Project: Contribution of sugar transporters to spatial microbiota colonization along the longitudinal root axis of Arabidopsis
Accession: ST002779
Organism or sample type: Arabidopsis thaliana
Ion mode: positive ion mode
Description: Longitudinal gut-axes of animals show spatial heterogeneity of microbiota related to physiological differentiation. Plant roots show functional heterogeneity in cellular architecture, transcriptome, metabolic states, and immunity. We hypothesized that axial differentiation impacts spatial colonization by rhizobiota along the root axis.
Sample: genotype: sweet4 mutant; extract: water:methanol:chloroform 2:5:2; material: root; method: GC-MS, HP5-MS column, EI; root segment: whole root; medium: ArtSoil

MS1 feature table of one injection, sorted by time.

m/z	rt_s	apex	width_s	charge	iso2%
246.0	1027	1.5e3	3	-	-
206.0	1027	1.3e3	6	-	-
218.1	1027	8.1e3	2	-	-
210.0	1027	7.9e3	2	-	-
324.1	1027	7.6e3	1	-	-
259.1	1027	7.6e3	1	-	-
516.3	1027	7.6e3	1	1	20
297.1	1027	7.5e3	2	-	-
216.1	1027	5.8e3	2	-	-
426.2	1027	5.5e3	1	1	15
488.3	1027	5.5e3	2	1	22
253.0	1027	4.1e3	3	-	-
114.1	1027	4.0e3	2	-	-
258.0	1027	4.0e3	2	-	-
346.1	1027	3.9e3	2	-	-
140.0	1027	3.2e3	2	-	-
197.0	1027	3.1e3	3	-	-
219.1	1027	2.5e3	4	-	-
179.0	1027	2.2e3	3	-	-
252.1	1027	2.1e3	2	-	-
226.0	1027	1.8e3	3	-	-
152.0	1027	1.6e3	4	-	-
311.0	1027	1.4e3	2	-	-
329.1	1027	1.5e3	4	-	-
306.1	1031	1.5e3	2	-	-
334.1	1032	9.2e3	2	-	-
172.1	1032	5.7e3	2	-	-
335.1	1032	4.5e3	2	1	13
394.2	1032	4.4e3	2	-	-
305.1	1032	3.7e3	2	-	-
189.0	1032	3.7e3	2	-	-
173.1	1032	3.1e3	2	-	-
364.2	1032	2.5e3	2	-	-
365.1	1032	2.3e3	2	-	-
393.2	1032	2.2e3	2	-	-
235.1	1032	2.1e3	2	1	-
262.0	1032	1.6e3	2	-	-
221.0	1032	2.8e3	2	-	-
395.1	1032	2.1e3	2	-	-
277.1	1032	1.6e3	2	-	-
245.0	1032	1.4e3	2	-	-
331.1	1032	1.9e3	2	-	-
233.0	1032	1.6e3	2	-	-
341.0	1037	1.6e3	2	-	-
429.1	1037	3.9e3	2	1	-
355.1	1037	3.7e3	2	1	-
221.0	1037	3.7e3	2	-	-
357.0	1038	1.3e3	2	1	-
144.1	1038	2.5e3	2	-	-
174.0	1038	2.0e3	2	-	-
240.1	1039	1.3e3	2	-	-
284.2	1039	6.2e3	2	1	5
70.0	1039	3.6e3	2	-	-
152.1	1039	2.5e3	2	-	-
123.0	1040	1.6e3	2	-	-
361.1	1042	4.3e3	1	1	19
169.0	1042	1.5e3	2	-	-
243.0	1042	1.4e3	2	-	-
331.0	1043	1.4e3	3	-	-
368.1	1043	2.4e3	2	-	-
161.0	1043	1.9e3	2	1	-
116.0	1043	3.3e3	2	-	-
118.0	1043	1.4e3	4	-	-
117.0	1043	7.0e3	3	-	-
393.1	1053	1.8e3	2	1	15
98.0	1054	3.7e3	2	-	-
85.0	1054	2.8e3	2	-	-
290.1	1057	8.4e3	3	-	-
253.0	1057	3.2e3	3	-	-
128.0	1057	1.6e3	3	-	-
343.1	1057	1.4e3	3	-	-
242.0	1057	1.4e3	3	-	-
320.1	1057	1.3e3	3	-	-
319.1	1057	3.3e3	3	-	-
205.1	1057	3.3e3	3	-	-
165.1	1057	2.8e3	2	-	-
156.0	1057	2.5e3	3	-	-
206.0	1057	1.3e3	3	-	-
342.1	1057	3.4e3	2	-	-
291.1	1057	2.3e3	3	-	-
157.0	1057	1.4e3	3	-	-
221.1	1061	3.6e3	2	1	-
295.0	1062	1.5e3	2	-	-
159.0	1062	1.4e3	2	-	-
245.0	1063	1.5e3	2	-	-
97.0	1066	1.9e3	38	-	-
203.0	1066	1.9e3	2	-	-
204.1	1068	5.7e3	3	-	-
315.1	1069	1.2e4	2	1	-
218.1	1069	2.9e3	4	-	-
217.1	1070	1.0e4	3	-	-
157.0	1070	2.3e3	3	-	-
314.0	1070	1.7e3	3	-	-
129.0	1070	4.1e3	4	-	-
317.0	1070	1.8e3	2	-	-
299.1	1070	1.1e4	3	1	14
247.1	1070	3.7e3	2	1	-
357.1	1070	3.2e3	2	1	24
161.0	1070	1.6e3	2	-	-
471.2	1070	1.3e3	2	1	-
